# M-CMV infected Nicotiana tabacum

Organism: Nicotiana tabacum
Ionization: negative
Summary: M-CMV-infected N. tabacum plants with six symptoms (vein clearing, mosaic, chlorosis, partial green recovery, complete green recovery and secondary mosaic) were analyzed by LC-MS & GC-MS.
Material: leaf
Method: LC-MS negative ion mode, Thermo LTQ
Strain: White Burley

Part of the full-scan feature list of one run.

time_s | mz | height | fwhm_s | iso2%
340 | 824.6 | 3.2e3 | 8 | -
340 | 868.6 | 2.8e3 | 3 | -
340 | 805.4 | 2.4e3 | 5 | -
340 | 628.5 | 1.8e3 | 6 | -
340 | 295.5 | 5.4e3 | 2 | -
340 | 291.4 | 4.4e3 | 2 | -
340 | 665.1 | 2.7e3 | 3 | -
340 | 737.3 | 2.2e3 | 8 | -
340 | 926.0 | 2.1e3 | 4 | -
340 | 303.4 | 2.1e3 | 5 | -
340 | 175.1 | 1.4e3 | 10 | -
340 | 235.3 | 1.2e3 | 4 | -
340 | 188.2 | 1.1e3 | 3 | -
341 | 793.7 | 5.2e3 | 10 | -
341 | 865.5 | 1.9e3 | 9 | -
341 | 811.6 | 1.8e3 | 3 | -
341 | 987.5 | 1.7e3 | 6 | -
341 | 383.5 | 1.6e3 | 2 | -
341 | 174.1 | 1.4e3 | 2 | -
341 | 967.5 | 1.4e3 | 7 | -
341 | 326.6 | 1.3e3 | 2 | -
341 | 770.7 | 1.3e3 | 6 | -
341 | 452.5 | 1.0e3 | 3 | -
341 | 662.9 | 5.6e3 | 10 | -
341 | 739.5 | 5.4e3 | 6 | -
341 | 406.6 | 4.6e3 | 17 | -
341 | 372.8 | 4.4e3 | 11 | -
341 | 840.5 | 4.4e3 | 8 | -
341 | 889.2 | 4.1e3 | 2 | -
341 | 673.8 | 3.2e3 | 3 | -
341 | 893.2 | 2.9e3 | 4 | -
341 | 896.1 | 1.7e3 | 5 | -
341 | 323.4 | 1.6e3 | 12 | -
341 | 655.1 | 1.6e3 | 2 | -
341 | 629.5 | 1.6e3 | 4 | -
341 | 845.7 | 5.4e3 | 7 | -
341 | 419.6 | 4.7e3 | 4 | -
341 | 839.7 | 4.1e3 | 6 | -
341 | 738.7 | 3.6e3 | 8 | -
341 | 795.5 | 3.4e3 | 11 | -
341 | 942.8 | 2.8e3 | 5 | -
341 | 641.2 | 2.6e3 | 3 | -
341 | 554.7 | 1.7e3 | 8 | -
341 | 153.1 | 1.6e3 | 7 | -
341 | 608.9 | 1.5e3 | 4 | -
342 | 705.6 | 2.4e3 | 4 | -
342 | 809.3 | 2.3e3 | 4 | -
342 | 228.7 | 1.5e3 | 3 | -
342 | 207.2 | 1.3e3 | 6 | -
342 | 951.5 | 3.0e3 | 2 | -
342 | 716.7 | 2.9e3 | 3 | -
342 | 838.1 | 2.3e3 | 2 | -
342 | 499.0 | 2.3e3 | 4 | -
342 | 804.0 | 2.1e3 | 6 | -
342 | 767.7 | 2.0e3 | 4 | -
342 | 296.7 | 1.5e3 | 3 | -
342 | 621.1 | 1.5e3 | 3 | -
342 | 976.7 | 1.2e3 | 4 | -
342 | 478.6 | 1.1e3 | 4 | -
343 | 682.7 | 5.2e3 | 3 | -
343 | 420.6 | 3.7e3 | 4 | -
343 | 117.0 | 3.3e3 | 10 | -
343 | 702.7 | 3.0e3 | 6 | -
343 | 778.5 | 1.9e3 | 4 | -
343 | 144.2 | 1.8e3 | 3 | -
343 | 692.7 | 1.7e3 | 3 | -
343 | 626.8 | 1.3e3 | 6 | -
343 | 139.1 | 1.3e3 | 6 | -
343 | 681.7 | 4.5e3 | 9 | -
343 | 598.8 | 4.3e3 | 4 | -
343 | 489.5 | 3.8e3 | 2 | -
343 | 415.6 | 3.5e3 | 4 | -
343 | 794.6 | 3.0e3 | 3 | -
343 | 181.1 | 2.2e3 | 11 | -
343 | 610.7 | 2.1e3 | 4 | -
343 | 904.6 | 2.0e3 | 2 | -
343 | 695.6 | 2.0e3 | 3 | -
343 | 431.5 | 2.0e3 | 5 | -
343 | 898.2 | 1.7e3 | 14 | -
343 | 496.5 | 1.6e3 | 8 | -
343 | 211.2 | 1.4e3 | 10 | -
343 | 547.6 | 1.4e3 | 8 | -
343 | 267.4 | 1.3e3 | 3 | -
343 | 714.5 | 1.3e3 | 3 | -
343 | 120.1 | 1.1e3 | 8 | -
343 | 801.5 | 1.0e3 | 5 | -
343 | 577.6 | 9.6e2 | 6 | -
343 | 986.7 | 9.5e2 | 4 | -
344 | 815.4 | 3.8e3 | 6 | -
344 | 725.6 | 3.6e3 | 8 | -
344 | 805.1 | 3.2e3 | 5 | -
344 | 182.2 | 2.2e3 | 11 | -
344 | 609.5 | 1.5e3 | 9 | -
344 | 312.5 | 1.1e3 | 3 | -
344 | 971.6 | 1.1e3 | 3 | -
344 | 838.5 | 3.2e3 | 5 | -
344 | 823.6 | 2.7e3 | 6 | -
344 | 796.4 | 2.5e3 | 7 | -
344 | 264.4 | 2.2e3 | 4 | -
344 | 506.4 | 1.7e3 | 3 | -
344 | 507.5 | 1.4e3 | 5 | -
344 | 918.6 | 1.0e3 | 3 | -
344 | 651.7 | 5.5e3 | 4 | -
344 | 671.3 | 5.1e3 | 3 | -
344 | 408.4 | 4.5e3 | 2 | -
344 | 878.2 | 4.5e3 | 2 | -
344 | 789.0 | 4.1e3 | 3 | -
344 | 225.2 | 3.6e3 | 3 | -
344 | 377.4 | 2.3e3 | 5 | -
344 | 412.6 | 1.8e3 | 3 | -
344 | 903.1 | 1.7e3 | 4 | -
345 | 652.7 | 5.6e3 | 2 | -
345 | 876.9 | 5.6e3 | 3 | -
345 | 836.6 | 5.0e3 | 4 | -
345 | 649.8 | 4.7e3 | 3 | -
345 | 699.5 | 4.3e3 | 2 | -
345 | 443.6 | 3.5e3 | 2 | -
345 | 233.3 | 3.5e3 | 2 | -
345 | 867.9 | 3.1e3 | 4 | -
345 | 633.6 | 3.0e3 | 4 | -
345 | 351.1 | 2.6e3 | 2 | -
345 | 880.4 | 2.1e3 | 6 | -
345 | 753.7 | 2.1e3 | 4 | -
345 | 999.5 | 2.1e3 | 2 | -
345 | 168.2 | 2.0e3 | 27 | -
345 | 693.7 | 1.9e3 | 3 | -
345 | 966.6 | 1.4e3 | 7 | -
345 | 250.4 | 1.3e3 | 10 | -
345 | 945.2 | 1.3e3 | 1 | -
345 | 625.6 | 1.2e3 | 5 | -
345 | 911.3 | 4.9e3 | 4 | -
345 | 674.8 | 4.9e3 | 4 | -
345 | 897.5 | 2.5e3 | 2 | -
345 | 505.5 | 2.2e3 | 9 | -
345 | 596.5 | 1.7e3 | 3 | -
345 | 998.7 | 1.2e3 | 2 | -
345 | 555.6 | 1.0e3 | 3 | -
346 | 618.7 | 5.0e3 | 14 | -
346 | 698.6 | 4.0e3 | 5 | -
346 | 619.7 | 3.7e3 | 12 | -
346 | 308.5 | 3.1e3 | 2 | -
346 | 985.2 | 3.0e3 | 3 | -
346 | 925.8 | 2.7e3 | 6 | -
346 | 479.5 | 2.4e3 | 6 | -
346 | 906.7 | 2.1e3 | 2 | -
346 | 383.6 | 2.1e3 | 3 | -
346 | 462.7 | 2.1e3 | 5 | -
346 | 541.4 | 1.7e3 | 5 | -
346 | 193.2 | 1.6e3 | 5 | -
346 | 229.2 | 1.6e3 | 6 | -
346 | 353.4 | 4.0e3 | 2 | -
346 | 581.5 | 2.8e3 | 3 | -
346 | 693.0 | 2.8e3 | 3 | -
346 | 822.4 | 2.5e3 | 7 | -
346 | 535.7 | 2.1e3 | 2 | -
346 | 701.0 | 2.1e3 | 5 | -
346 | 621.6 | 1.9e3 | 3 | -
346 | 933.1 | 1.4e3 | 5 | -
346 | 919.1 | 1.2e3 | 7 | -
346 | 335.4 | 7.3e2 | 2 | -
346 | 615.5 | 4.2e3 | 3 | -
346 | 840.4 | 3.5e3 | 4 | -
346 | 367.4 | 1.9e3 | 9 | -
346 | 434.5 | 1.8e3 | 4 | -
346 | 769.6 | 1.8e3 | 7 | -
346 | 597.6 | 1.7e3 | 7 | -
346 | 226.3 | 1.6e3 | 6 | -
346 | 905.2 | 1.6e3 | 4 | -
346 | 996.5 | 1.6e3 | 7 | -
346 | 977.4 | 1.3e3 | 3 | -
346 | 971.2 | 9.6e2 | 3 | -
347 | 853.8 | 5.4e3 | 3 | -
347 | 730.1 | 4.8e3 | 7 | -
347 | 900.7 | 4.0e3 | 3 | -
347 | 602.4 | 3.9e3 | 2 | -
347 | 381.2 | 3.1e3 | 2 | -
347 | 855.6 | 3.0e3 | 5 | -
347 | 801.4 | 2.8e3 | 1 | -
347 | 688.4 | 2.6e3 | 3 | -
347 | 691.6 | 2.2e3 | 5 | -
347 | 781.7 | 1.7e3 | 4 | -
347 | 952.3 | 1.7e3 | 4 | -
347 | 968.6 | 1.4e3 | 2 | -
347 | 848.4 | 4.7e3 | 3 | -
347 | 728.7 | 3.4e3 | 3 | -
347 | 882.6 | 3.3e3 | 4 | -
347 | 881.6 | 2.7e3 | 5 | -
347 | 544.3 | 2.4e3 | 3 | -
347 | 407.4 | 2.2e3 | 5 | -
347 | 631.3 | 1.9e3 | 3 | -
347 | 351.9 | 1.7e3 | 4 | -
347 | 326.5 | 1.0e3 | 5 | -
348 | 350.4 | 4.2e3 | 2 | -
348 | 856.4 | 4.1e3 | 8 | -
348 | 651.0 | 3.6e3 | 3 | -
348 | 351.3 | 3.3e3 | 3 | -
348 | 328.6 | 3.1e3 | 4 | -
348 | 700.6 | 2.6e3 | 2 | -
348 | 425.4 | 2.1e3 | 2 | -
348 | 878.9 | 2.1e3 | 10 | -
348 | 547.5 | 2.0e3 | 4 | -
348 | 130.1 | 1.6e3 | 5 | -
348 | 708.8 | 1.5e3 | 5 | -
348 | 771.8 | 1.5e3 | 3 | -
348 | 200.3 | 1.4e3 | 6 | -
348 | 952.7 | 1.4e3 | 5 | -
348 | 515.3 | 5.0e3 | 3 | -
348 | 106.4 | 3.3e3 | 4 | -
348 | 395.9 | 3.3e3 | 4 | -
348 | 892.3 | 1.6e3 | 3 | -
348 | 814.8 | 1.5e3 | 6 | -
348 | 435.4 | 1.4e3 | 8 | -
348 | 604.5 | 1.4e3 | 2 | -
349 | 750.6 | 5.3e3 | 5 | -
349 | 924.4 | 4.3e3 | 3 | -
349 | 227.3 | 4.2e3 | 3 | -
349 | 732.7 | 3.4e3 | 6 | -
349 | 104.1 | 2.5e3 | 3 | -
349 | 753.4 | 2.4e3 | 5 | -
349 | 478.5 | 2.3e3 | 4 | -
349 | 851.6 | 2.0e3 | 4 | -
349 | 865.9 | 1.6e3 | 4 | -
349 | 627.6 | 1.6e3 | 4 | -
349 | 232.2 | 1.5e3 | 4 | -
349 | 120.1 | 1.4e3 | 2 | -
349 | 480.5 | 1.3e3 | 4 | -
349 | 914.5 | 1.2e3 | 8 | -
349 | 819.8 | 4.5e3 | 5 | -
349 | 311.5 | 4.3e3 | 3 | -
349 | 225.2 | 2.4e3 | 6 | -
349 | 743.2 | 2.4e3 | 4 | -
349 | 780.6 | 2.3e3 | 6 | -
349 | 987.5 | 2.2e3 | 4 | -
349 | 301.5 | 1.5e3 | 3 | -
349 | 926.6 | 1.5e3 | 4 | -
349 | 385.5 | 9.8e2 | 3 | -
350 | 751.5 | 5.1e3 | 7 | -
350 | 448.6 | 4.4e3 | 18 | -
350 | 813.6 | 2.7e3 | 7 | -
350 | 742.6 | 2.6e3 | 6 | -
350 | 985.5 | 2.5e3 | 3 | -
350 | 429.3 | 2.4e3 | 4 | -
350 | 656.7 | 2.4e3 | 2 | -
350 | 474.6 | 2.2e3 | 5 | -
350 | 313.4 | 1.7e3 | 3 | -
350 | 410.7 | 1.1e3 | 5 | -
350 | 499.7 | 1.0e3 | 5 | -
350 | 911.1 | 4.8e3 | 3 | -
350 | 397.5 | 4.6e3 | 5 | -
350 | 801.9 | 3.1e3 | 6 | -
350 | 637.7 | 2.8e3 | 4 | -
350 | 733.7 | 2.8e3 | 4 | -
350 | 854.2 | 2.6e3 | 2 | -
350 | 369.4 | 2.6e3 | 3 | -
350 | 737.6 | 2.3e3 | 3 | -
350 | 825.5 | 2.2e3 | 7 | -
350 | 249.3 | 2.1e3 | 5 | -
350 | 729.6 | 1.9e3 | 2 | -
350 | 590.7 | 1.8e3 | 3 | -
350 | 466.7 | 1.3e3 | 4 | -
350 | 947.4 | 1.0e3 | 7 | -
350 | 917.4 | 4.3e3 | 2 | -
350 | 449.5 | 3.2e3 | 2 | -
350 | 598.9 | 3.0e3 | 2 | -
350 | 682.0 | 2.7e3 | 3 | -
350 | 915.6 | 2.5e3 | 3 | -
350 | 913.5 | 2.4e3 | 5 | -
350 | 977.2 | 2.4e3 | 2 | -
350 | 481.5 | 2.3e3 | 2 | -
350 | 349.5 | 2.0e3 | 5 | -
350 | 482.5 | 1.7e3 | 2 | -
350 | 974.1 | 1.7e3 | 4 | -
350 | 523.2 | 1.5e3 | 3 | -
350 | 170.2 | 1.4e3 | 11 | -
350 | 823.5 | 1.3e3 | 9 | -
350 | 959.8 | 1.0e3 | 4 | -
350 | 533.7 | 8.5e2 | 4 | -
351 | 918.4 | 5.1e3 | 3 | -
351 | 353.8 | 4.1e3 | 3 | -
351 | 849.5 | 3.8e3 | 6 | -
351 | 327.5 | 3.4e3 | 10 | -
351 | 641.9 | 3.4e3 | 3 | -
351 | 676.0 | 3.1e3 | 4 | -
351 | 705.2 | 3.0e3 | 3 | -
351 | 389.5 | 2.9e3 | 3 | -
351 | 735.5 | 2.8e3 | 5 | -
351 | 782.4 | 2.5e3 | 2 | -
351 | 391.4 | 2.5e3 | 4 | -
351 | 950.0 | 2.5e3 | 3 | -
351 | 676.8 | 2.4e3 | 6 | -
351 | 88.0 | 2.2e3 | 18 | -
351 | 677.7 | 2.0e3 | 5 | -
351 | 950.7 | 1.7e3 | 4 | -
351 | 511.2 | 1.6e3 | 4 | -
351 | 573.6 | 1.6e3 | 2 | -
351 | 836.4 | 1.4e3 | 4 | -
351 | 942.2 | 1.4e3 | 3 | -
351 | 486.5 | 1.0e3 | 4 | -
351 | 395.5 | 5.4e3 | 7 | -
351 | 420.2 | 5.1e3 | 3 | -
351 | 613.2 | 3.3e3 | 3 | -
351 | 683.9 | 3.3e3 | 3 | -
351 | 153.0 | 2.6e3 | 5 | -
351 | 727.7 | 2.2e3 | 5 | -
351 | 880.4 | 1.9e3 | 4 | -
351 | 228.9 | 1.8e3 | 4 | -
351 | 390.3 | 1.8e3 | 6 | -
351 | 826.7 | 1.7e3 | 9 | -
351 | 523.6 | 1.5e3 | 11 | -
351 | 800.7 | 1.1e3 | 3 | -
352 | 896.2 | 4.3e3 | 5 | -
352 | 667.0 | 3.9e3 | 4 | -
352 | 354.6 | 3.9e3 | 8 | -
352 | 733.1 | 3.7e3 | 2 | -
352 | 430.3 | 3.3e3 | 3 | -
352 | 675.6 | 3.2e3 | 6 | -
352 | 805.4 | 3.1e3 | 3 | -
352 | 974.8 | 2.6e3 | 4 | -
352 | 465.5 | 2.5e3 | 2 | -
352 | 976.3 | 2.4e3 | 5 | -
352 | 705.6 | 2.2e3 | 6 | -
352 | 685.2 | 1.9e3 | 4 | -
352 | 757.7 | 1.9e3 | 2 | -
352 | 975.3 | 1.8e3 | 3 | -
352 | 785.3 | 1.7e3 | 4 | -
352 | 738.6 | 1.7e3 | 7 | -
352 | 265.3 | 1.7e3 | 4 | -
352 | 341.4 | 1.5e3 | 6 | -
352 | 969.3 | 1.4e3 | 3 | -
352 | 271.4 | 1.3e3 | 6 | -
352 | 807.6 | 5.6e3 | 2 | -
352 | 848.5 | 5.6e3 | 4 | -
352 | 787.6 | 4.0e3 | 6 | -
352 | 916.5 | 2.8e3 | 2 | -
352 | 655.8 | 2.8e3 | 3 | -
352 | 994.6 | 2.5e3 | 2 | -
352 | 781.5 | 2.2e3 | 4 | -
352 | 711.1 | 2.0e3 | 3 | -
352 | 257.3 | 2.0e3 | 11 | -
352 | 767.1 | 1.9e3 | 7 | -
352 | 942.9 | 1.6e3 | 8 | -
352 | 214.3 | 1.4e3 | 6 | -
352 | 799.2 | 1.3e3 | 3 | -
352 | 904.5 | 1.2e3 | 9 | -
352 | 920.9 | 1.2e3 | 3 | -
352 | 577.6 | 1.1e3 | 2 | -
353 | 398.1 | 5.5e3 | 3 | -
353 | 491.4 | 3.9e3 | 2 | -
353 | 805.1 | 3.5e3 | 12 | -
353 | 694.8 | 3.1e3 | 6 | -
353 | 911.5 | 2.2e3 | 3 | -
353 | 479.7 | 2.1e3 | 2 | -
353 | 810.6 | 1.9e3 | 8 | -
353 | 567.6 | 1.5e3 | 7 | -
353 | 587.8 | 1.4e3 | 3 | -
353 | 221.2 | 1.3e3 | 4 | -
353 | 906.0 | 1.3e3 | 4 | -
353 | 762.7 | 5.1e3 | 23 | -
353 | 485.4 | 3.4e3 | 6 | -
353 | 868.0 | 3.1e3 | 3 | -
353 | 820.2 | 2.4e3 | 3 | -
353 | 545.6 | 2.2e3 | 3 | -
353 | 824.6 | 2.2e3 | 8 | -
353 | 892.7 | 1.4e3 | 3 | -
353 | 294.4 | 1.3e3 | 22 | -
353 | 643.6 | 1.1e3 | 8 | -
353 | 193.2 | 1.0e3 | 12 | -
353 | 807.3 | 3.5e3 | 2 | -
353 | 794.6 | 2.3e3 | 16 | -
353 | 897.1 | 2.2e3 | 6 | -
353 | 582.3 | 1.9e3 | 7 | -
353 | 228.4 | 1.5e3 | 4 | -
353 | 656.9 | 1.5e3 | 3 | -
353 | 211.2 | 1.3e3 | 9 | -
353 | 893.4 | 1.2e3 | 3 | -
353 | 987.9 | 1.1e3 | 5 | -
353 | 323.4 | 1.1e3 | 12 | -
353 | 350.7 | 9.3e2 | 3 | -
354 | 806.4 | 3.3e3 | 9 | -
354 | 855.6 | 3.0e3 | 9 | -
354 | 326.6 | 1.4e3 | 6 | -
354 | 605.5 | 1.3e3 | 5 | -
354 | 706.5 | 9.4e2 | 4 | -
354 | 573.4 | 8.6e2 | 5 | -
354 | 991.4 | 7.9e2 | 4 | -
354 | 848.2 | 4.0e3 | 2 | -
354 | 634.9 | 3.5e3 | 5 | -
354 | 752.5 | 3.1e3 | 3 | -
354 | 809.4 | 2.4e3 | 9 | -
354 | 555.7 | 2.3e3 | 5 | -
354 | 764.6 | 2.1e3 | 5 | -
354 | 984.4 | 1.9e3 | 3 | -
354 | 854.7 | 1.8e3 | 13 | -
354 | 941.9 | 1.8e3 | 5 | -
354 | 783.6 | 1.7e3 | 9 | -
354 | 954.7 | 1.7e3 | 4 | -
354 | 771.5 | 1.2e3 | 3 | -
355 | 667.7 | 4.0e3 | 18 | -
355 | 339.5 | 2.9e3 | 8 | -
355 | 637.4 | 2.9e3 | 6 | -
